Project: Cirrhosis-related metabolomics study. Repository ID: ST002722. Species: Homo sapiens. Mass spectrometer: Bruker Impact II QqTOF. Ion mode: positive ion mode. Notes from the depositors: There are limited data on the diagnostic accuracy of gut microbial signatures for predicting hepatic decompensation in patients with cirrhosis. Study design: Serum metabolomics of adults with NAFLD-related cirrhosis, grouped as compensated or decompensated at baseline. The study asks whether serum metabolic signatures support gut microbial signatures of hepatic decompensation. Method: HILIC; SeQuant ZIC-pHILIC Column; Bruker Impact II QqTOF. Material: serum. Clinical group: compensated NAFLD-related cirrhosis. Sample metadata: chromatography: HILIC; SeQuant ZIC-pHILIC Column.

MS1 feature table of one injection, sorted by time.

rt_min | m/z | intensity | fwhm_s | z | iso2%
27.49 | 277.178 | 6.0e2 | 6 | - | -
27.49 | 203.078 | 5.9e2 | 6 | - | -
27.49 | 158.997 | 4.7e2 | 5 | - | -
27.52 | 681.485 | 7.8e2 | 24 | - | -
27.52 | 157.018 | 6.9e2 | 1 | - | -
27.53 | 221.117 | 5.4e2 | 2 | - | -
27.53 | 132.104 | 4.6e2 | 10 | - | -
27.53 | 415.213 | 5.5e2 | 14 | - | -
27.53 | 161.097 | 5.3e2 | 12 | - | -
27.53 | 141.041 | 3.9e2 | 5 | - | -
27.54 | 294.207 | 6.0e2 | 3 | - | -
27.54 | 91.055 | 5.7e2 | 8 | - | -
27.55 | 194.117 | 4.9e2 | 3 | - | -
27.56 | 81.031 | 6.3e2 | 8 | - | -
27.58 | 251.180 | 8.7e2 | 4 | - | -
27.58 | 329.006 | 6.8e2 | 15 | - | -
27.60 | 157.018 | 6.2e2 | 2 | - | -
27.60 | 211.169 | 1.1e3 | 8 | - | -
27.60 | 132.102 | 6.7e2 | 3 | - | -
27.60 | 244.188 | 4.2e2 | 4 | - | -
27.62 | 193.159 | 7.8e2 | 29 | - | -
27.63 | 109.102 | 6.5e2 | 10 | - | -
27.63 | 205.087 | 6.2e2 | 4 | - | -
27.63 | 663.453 | 5.5e2 | 3 | - | -
27.63 | 277.180 | 4.8e2 | 4 | - | -
27.63 | 221.118 | 5.0e2 | 3 | - | -
27.63 | 183.139 | 4.8e2 | 5 | - | -
27.65 | 315.232 | 5.6e2 | 8 | - | -
27.66 | 107.967 | 1.1e3 | 53 | - | -
27.67 | 91.054 | 5.4e2 | 12 | - | -
27.67 | 175.149 | 3.9e2 | 4 | - | -
27.69 | 250.177 | 2.5e3 | 55 | 1 | -
27.69 | 663.452 | 5.2e2 | 5 | - | -
27.72 | 338.342 | 1.2e3 | 51 | - | -
27.72 | 244.192 | 5.0e2 | 6 | - | -
27.73 | 311.200 | 5.9e2 | 24 | - | -
27.73 | 205.088 | 5.9e2 | 6 | - | -
27.73 | 205.084 | 6.1e2 | 5 | - | -
27.75 | 327.008 | 6.9e2 | 34 | - | -
27.75 | 161.096 | 4.2e2 | 5 | - | -
27.80 | 155.975 | 7.3e2 | 7 | - | -
27.81 | 159.051 | 5.0e2 | 6 | - | -
27.82 | 132.103 | 8.7e2 | 8 | - | -
27.82 | 95.086 | 4.7e2 | 5 | - | -
27.84 | 226.180 | 4.6e2 | 10 | - | -
27.85 | 272.968 | 5.2e2 | 4 | - | -
27.86 | 125.072 | 4.6e2 | 10 | - | -
27.87 | 329.004 | 6.0e2 | 22 | - | -
27.87 | 221.119 | 4.5e2 | 7 | - | -
27.88 | 205.086 | 6.7e2 | 6 | - | -
27.88 | 277.181 | 5.2e2 | 4 | - | -
27.91 | 111.117 | 4.9e2 | 6 | - | -
27.91 | 315.231 | 6.9e2 | 5 | - | -
27.91 | 91.055 | 5.6e2 | 3 | - | -
27.92 | 294.952 | 7.2e2 | 4 | - | -
27.92 | 294.206 | 6.0e2 | 4 | - | -
27.94 | 98.976 | 4.4e2 | 5 | - | -
27.97 | 131.119 | 5.0e2 | 7 | - | -
27.97 | 111.081 | 3.6e2 | 4 | - | -
27.97 | 81.030 | 3.5e2 | 4 | - | -
28.00 | 294.950 | 7.6e2 | 2 | - | -
28.00 | 680.485 | 1.2e3 | 3 | - | -
28.01 | 125.071 | 5.0e2 | 4 | - | -
28.02 | 132.103 | 5.6e2 | 7 | - | -
28.03 | 226.179 | 5.1e2 | 3 | - | -
28.04 | 681.483 | 7.4e2 | 16 | - | -
28.06 | 131.119 | 7.2e2 | 11 | - | -
28.07 | 294.951 | 5.5e2 | 4 | - | -
28.08 | 205.086 | 5.7e2 | 5 | - | -
28.08 | 311.200 | 8.1e2 | 15 | - | -
28.08 | 222.147 | 7.3e2 | 7 | - | -
28.09 | 681.477 | 5.8e2 | 2 | - | -
28.10 | 329.005 | 4.6e2 | 3 | - | -
28.11 | 251.180 | 7.6e2 | 14 | - | -
28.11 | 663.456 | 7.1e2 | 21 | - | -
28.14 | 200.165 | 1.5e3 | 43 | - | -
28.16 | 681.484 | 7.9e2 | 5 | - | -
28.16 | 329.006 | 4.3e2 | 2 | - | -
28.19 | 193.160 | 6.7e2 | 7 | - | -
28.21 | 680.480 | 1.7e3 | 26 | 1 | -
28.21 | 155.108 | 8.5e2 | 24 | - | -
28.21 | 111.117 | 5.3e2 | 8 | - | -
28.23 | 91.054 | 6.1e2 | 9 | - | -
28.25 | 244.190 | 5.7e2 | 21 | - | -
28.25 | 415.212 | 8.3e2 | 30 | - | -
28.27 | 338.343 | 1.4e3 | 10 | 1 | -
28.27 | 109.102 | 4.8e2 | 5 | - | -
28.27 | 663.454 | 4.8e2 | 9 | - | -
28.27 | 311.197 | 4.8e2 | 4 | - | -
28.33 | 315.232 | 7.7e2 | 12 | - | -
28.35 | 131.119 | 7.3e2 | 8 | - | -
28.37 | 432.240 | 4.5e2 | 9 | - | -
28.40 | 244.189 | 5.2e2 | 2 | - | -
28.42 | 294.951 | 8.1e2 | 25 | - | -
28.43 | 246.206 | 1.8e3 | 42 | - | -
28.52 | 415.212 | 7.2e2 | 9 | - | -
28.54 | 628.373 | 6.0e2 | 3 | - | -
28.54 | 315.232 | 1.7e3 | 10 | - | -
28.54 | 311.199 | 1.6e3 | 11 | - | -
28.54 | 186.953 | 5.8e2 | 4 | - | -
28.54 | 339.344 | 4.3e2 | 6 | - | -
28.57 | 166.966 | 5.7e2 | 6 | - | -
28.61 | 681.491 | 6.9e2 | 4 | - | -
28.61 | 104.071 | 5.9e2 | 10 | - | -
28.61 | 359.317 | 5.7e2 | 5 | - | -
28.62 | 758.568 | 5.0e2 | 2 | - | -
28.63 | 268.015 | 7.1e2 | 15 | - | -
28.63 | 146.082 | 5.3e2 | 9 | - | -
28.66 | 122.082 | 5.3e2 | 8 | - | -
28.66 | 250.178 | 4.4e2 | 4 | - | -
28.69 | 200.165 | 7.2e2 | 2 | - | -
28.70 | 496.340 | 6.9e2 | 13 | - | -
28.70 | 104.071 | 5.4e2 | 5 | - | -
28.70 | 428.278 | 5.4e2 | 11 | - | -
28.72 | 115.112 | 7.6e2 | 34 | - | -
28.73 | 72.081 | 7.8e2 | 19 | - | -
28.76 | 122.082 | 6.5e2 | 3 | - | -
28.76 | 149.025 | 5.9e2 | 8 | - | -
28.77 | 411.250 | 4.5e2 | 6 | - | -
28.80 | 432.236 | 5.2e2 | 8 | - | -
28.80 | 211.169 | 4.8e2 | 9 | - | -
28.82 | 166.967 | 6.2e2 | 11 | - | -
28.85 | 122.082 | 5.3e2 | 9 | - | -
28.87 | 104.070 | 5.7e2 | 4 | - | -
28.88 | 432.240 | 8.9e2 | 5 | - | -
28.90 | 200.164 | 5.8e2 | 10 | - | -
28.90 | 122.097 | 5.2e2 | 6 | - | -
28.92 | 164.971 | 1.3e3 | 15 | - | -
28.92 | 149.023 | 5.5e2 | 3 | - | -
28.93 | 186.953 | 7.0e2 | 5 | - | -
28.94 | 680.482 | 1.6e3 | 28 | - | -
28.94 | 409.923 | 5.9e2 | 13 | - | -
28.94 | 387.939 | 6.7e2 | 17 | - | -
28.96 | 496.342 | 3.9e2 | 6 | - | -
28.97 | 79.075 | 8.5e2 | 16 | - | -
28.97 | 229.200 | 5.4e2 | 5 | - | -
28.97 | 122.097 | 4.2e2 | 7 | - | -
28.99 | 496.342 | 3.9e2 | 6 | - | -
29.08 | 268.013 | 6.1e2 | 13 | - | -
29.08 | 680.485 | 1.3e3 | 4 | - | -
29.14 | 122.082 | 5.2e2 | 4 | - | -
29.16 | 107.967 | 7.6e2 | 32 | - | -
29.16 | 72.081 | 7.4e2 | 24 | - | -
29.18 | 103.112 | 9.3e2 | 78 | - | -
29.18 | 229.199 | 6.9e2 | 67 | - | -
29.18 | 211.169 | 5.1e2 | 5 | - | -
29.22 | 121.123 | 8.8e2 | 31 | - | -
29.22 | 149.024 | 6.8e2 | 27 | - | -
29.28 | 294.951 | 1.1e3 | 97 | - | -
29.28 | 522.952 | 8.5e2 | 44 | - | -
29.29 | 415.213 | 1.4e3 | 14 | - | -
29.29 | 151.096 | 5.6e2 | 7 | - | -
29.30 | 211.170 | 4.7e2 | 8 | - | -
29.32 | 104.071 | 6.4e2 | 12 | - | -
29.32 | 111.056 | 4.3e2 | 7 | - | -
29.38 | 122.097 | 6.0e2 | 22 | - | -
29.39 | 126.057 | 4.3e2 | 6 | - | -
29.44 | 146.083 | 3.8e2 | 4 | - | -
29.47 | 428.279 | 4.4e2 | 10 | - | -
29.48 | 135.102 | 6.0e2 | 10 | - | -
29.48 | 172.134 | 5.1e2 | 7 | - | -
29.51 | 663.455 | 6.7e2 | 35 | - | -
29.51 | 205.087 | 5.7e2 | 5 | - | -
29.55 | 329.211 | 6.8e2 | 9 | - | -
29.56 | 200.164 | 5.7e2 | 17 | - | -
29.59 | 628.376 | 4.2e2 | 7 | - | -
29.59 | 126.057 | 4.2e2 | 12 | - | -
29.61 | 104.071 | 6.4e2 | 14 | - | -
29.65 | 122.097 | 6.3e2 | 12 | - | -
29.69 | 136.063 | 3.7e2 | 6 | - | -
29.70 | 79.075 | 8.2e2 | 70 | - | -
29.70 | 151.097 | 5.8e2 | 11 | - | -
29.71 | 111.056 | 4.0e2 | 5 | - | -
29.75 | 382.081 | 3.6e2 | 4 | - | -
29.77 | 146.082 | 4.6e2 | 9 | - | -
29.78 | 359.318 | 6.3e2 | 12 | - | -
29.79 | 628.374 | 4.2e2 | 12 | - | -
29.82 | 522.951 | 1.0e3 | 67 | - | -
29.82 | 128.072 | 5.8e2 | 6 | - | -
29.84 | 416.216 | 5.9e2 | 36 | - | -
29.86 | 136.063 | 5.3e2 | 10 | - | -
29.87 | 211.170 | 3.7e2 | 5 | - | -
29.88 | 212.095 | 5.3e2 | 11 | - | -
29.89 | 663.453 | 7.6e2 | 24 | - | -
29.92 | 339.345 | 6.5e2 | 6 | - | -
29.93 | 146.082 | 6.2e2 | 5 | - | -
29.93 | 368.065 | 5.6e2 | 5 | - | -
29.94 | 200.164 | 5.0e2 | 8 | - | -
29.94 | 329.212 | 4.7e2 | 6 | - | -
29.96 | 272.969 | 2.4e3 | 113 | - | -
29.97 | 433.240 | 5.5e2 | 10 | - | -
30.02 | 359.316 | 6.3e2 | 13 | - | -
30.04 | 107.967 | 7.5e2 | 20 | - | -
30.04 | 420.332 | 5.9e2 | 9 | - | -
30.04 | 339.343 | 4.9e2 | 3 | - | -
30.04 | 495.941 | 4.8e2 | 8 | - | -
30.05 | 315.232 | 1.1e3 | 42 | - | -
30.07 | 130.087 | 4.2e2 | 5 | - | -
30.14 | 340.036 | 5.1e2 | 7 | - | -
30.14 | 433.243 | 5.9e2 | 5 | - | -
